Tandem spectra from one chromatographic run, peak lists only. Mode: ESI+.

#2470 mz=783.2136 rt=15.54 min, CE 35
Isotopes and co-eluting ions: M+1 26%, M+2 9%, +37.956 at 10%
441.1071: 100

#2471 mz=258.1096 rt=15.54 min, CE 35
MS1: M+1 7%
103.9858: 100

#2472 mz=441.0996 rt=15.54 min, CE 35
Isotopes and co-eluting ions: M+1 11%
204.9503: 6, 268.8789: 6, 271.1223: 7, 279.1332: 10, 284.9940: 12, 325.2009: 15, 342.6566: 96, 343.3058: 11, 368.1387: 10, 394.8969: 100, 405.1918: 13, 423.1862: 21, 431.1972: 6

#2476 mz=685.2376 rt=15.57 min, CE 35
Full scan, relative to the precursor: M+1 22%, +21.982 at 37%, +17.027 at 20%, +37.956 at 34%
272.1801: 16, 323.9603: 27, 342.7296: 100, 343.8982: 18, 396.0825: 40, 429.3815: 8, 505.8248: 28, 544.3163: 62, 579.6951: 18, 587.9264: 48, 649.8506: 59, 668.0292: 95

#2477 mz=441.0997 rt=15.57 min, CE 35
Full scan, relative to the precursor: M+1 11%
273.3258: 40, 279.0989: 9, 325.0284: 25, 342.8777: 100, 367.9049: 4, 381.2321: 15, 395.1613: 62, 405.0402: 5, 422.9955: 26

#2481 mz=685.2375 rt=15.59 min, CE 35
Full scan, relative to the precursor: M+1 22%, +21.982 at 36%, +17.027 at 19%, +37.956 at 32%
326.0773: 39, 343.2073: 54, 359.9161: 79, 487.4203: 59, 494.0543: 57, 554.2183: 100, 667.9908: 67

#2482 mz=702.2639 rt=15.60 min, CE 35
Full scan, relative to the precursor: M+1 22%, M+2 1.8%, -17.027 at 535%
659.2054: 100

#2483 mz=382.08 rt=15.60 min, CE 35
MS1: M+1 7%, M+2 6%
188.1259: 37, 191.8166: 100, 214.2748: 50, 246.2078: 26, 260.8939: 38, 291.7830: 30, 301.9805: 22, 337.1663: 99, 364.1350: 78

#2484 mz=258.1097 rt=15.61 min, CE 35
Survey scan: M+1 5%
103.9683: 100

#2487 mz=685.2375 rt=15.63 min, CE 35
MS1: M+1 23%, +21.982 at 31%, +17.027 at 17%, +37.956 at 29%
241.9650: 19, 301.3644: 19, 325.9712: 5, 342.9550: 90, 344.0350: 32, 400.7512: 18, 431.2866: 21, 433.9118: 34, 487.2523: 17, 493.9464: 14, 505.9920: 7, 544.0292: 19, 579.9488: 21, 640.4456: 40, 641.3380: 8, 649.6039: 14, 650.2420: 19, 666.9979: 12, 668.0861: 100

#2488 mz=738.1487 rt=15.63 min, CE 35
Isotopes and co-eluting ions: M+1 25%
438.0962: 5, 456.1606: 100, 537.7129: 4, 618.7470: 9, 678.5163: 10, 679.1564: 12, 702.0568: 5, 720.1119: 11

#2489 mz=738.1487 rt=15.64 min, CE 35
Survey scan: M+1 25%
397.0427: 11, 438.0604: 6, 456.1326: 38, 457.1154: 45, 505.1814: 6, 529.2595: 4, 559.0536: 9, 567.5367: 14, 577.0489: 11, 619.1172: 100, 658.9414: 5, 679.1821: 10, 680.2199: 7, 720.6633: 6, 721.2779: 8

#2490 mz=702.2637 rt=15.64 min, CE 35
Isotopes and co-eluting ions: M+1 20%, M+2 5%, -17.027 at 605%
499.8558: 10, 520.2567: 11, 606.6566: 47, 614.5638: 100, 656.9080: 21, 672.7213: 29, 675.1194: 19

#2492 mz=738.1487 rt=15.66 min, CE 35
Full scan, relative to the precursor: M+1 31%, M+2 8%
438.1745: 5, 456.1465: 100, 618.6838: 9, 678.8878: 21, 720.0760: 10

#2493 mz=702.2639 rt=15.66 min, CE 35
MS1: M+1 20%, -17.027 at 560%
360.1073: 86, 373.1750: 28, 471.8179: 37, 504.9545: 81, 516.9182: 21, 682.3025: 100, 693.4224: 18

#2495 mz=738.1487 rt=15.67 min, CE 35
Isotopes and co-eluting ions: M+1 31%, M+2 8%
268.9325: 5, 271.0985: 9, 277.0169: 4, 396.9537: 28, 397.9977: 4, 456.0845: 64, 457.0981: 30, 479.4670: 22, 498.8512: 6, 522.9219: 6, 559.0489: 41, 577.2302: 25, 618.9724: 100, 620.0399: 16, 630.9769: 11, 640.9153: 7, 642.9749: 21, 679.2372: 45, 680.1061: 12, 721.1003: 21

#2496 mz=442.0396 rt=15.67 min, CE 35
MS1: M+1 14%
396.0191: 100

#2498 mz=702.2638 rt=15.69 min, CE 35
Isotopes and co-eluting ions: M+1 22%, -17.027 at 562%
247.9866: 28, 684.9750: 100

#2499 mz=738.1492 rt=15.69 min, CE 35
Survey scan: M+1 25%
319.2159: 5, 329.9838: 4, 395.8185: 7, 438.1113: 15, 456.1163: 100, 567.0751: 12, 678.7591: 20, 720.0607: 7

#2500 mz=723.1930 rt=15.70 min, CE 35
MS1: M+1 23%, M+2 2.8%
381.2472: 54, 382.3099: 100, 626.3045: 63, 628.9964: 24, 634.1170: 30, 678.3465: 23, 705.3198: 7, 707.2433: 9

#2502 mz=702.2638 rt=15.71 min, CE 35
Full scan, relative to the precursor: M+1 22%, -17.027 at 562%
455.9686: 60, 471.7039: 37, 499.0905: 54, 531.7022: 33, 544.8406: 47, 558.9424: 100

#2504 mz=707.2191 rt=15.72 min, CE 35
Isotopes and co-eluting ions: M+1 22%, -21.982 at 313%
365.1860: 100

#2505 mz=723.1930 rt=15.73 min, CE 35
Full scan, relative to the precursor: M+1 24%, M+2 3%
381.1297: 100, 508.0215: 4, 530.6889: 7, 543.0715: 5, 546.3608: 7, 560.1806: 5, 625.2475: 17, 668.5533: 6, 698.1948: 9

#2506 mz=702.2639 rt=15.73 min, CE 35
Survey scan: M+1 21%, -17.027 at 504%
635.9696: 100

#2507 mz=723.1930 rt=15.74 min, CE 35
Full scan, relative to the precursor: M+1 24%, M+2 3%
239.9798: 58, 381.2477: 35, 382.0786: 33, 566.1977: 23, 626.2216: 39, 675.6424: 100

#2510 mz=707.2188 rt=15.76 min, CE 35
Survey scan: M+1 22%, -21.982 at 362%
365.1590: 100

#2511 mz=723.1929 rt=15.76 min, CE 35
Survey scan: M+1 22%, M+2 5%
381.1454: 100

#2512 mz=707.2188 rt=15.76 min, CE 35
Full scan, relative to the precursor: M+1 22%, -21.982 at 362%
365.2642: 81, 366.2548: 100

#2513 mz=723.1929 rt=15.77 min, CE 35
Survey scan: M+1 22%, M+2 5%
381.1028: 17, 382.1042: 100, 544.2218: 24, 586.0479: 25, 687.7166: 18

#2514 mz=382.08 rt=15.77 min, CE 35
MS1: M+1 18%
148.0358: 21, 237.1679: 27, 267.1033: 16, 285.1991: 56, 291.7706: 46, 338.0290: 78, 354.1652: 100, 363.8005: 51

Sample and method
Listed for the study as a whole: food metagenome, blank sample
Mass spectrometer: LTQ-FT (Thermo Fisher Scientific)
Sample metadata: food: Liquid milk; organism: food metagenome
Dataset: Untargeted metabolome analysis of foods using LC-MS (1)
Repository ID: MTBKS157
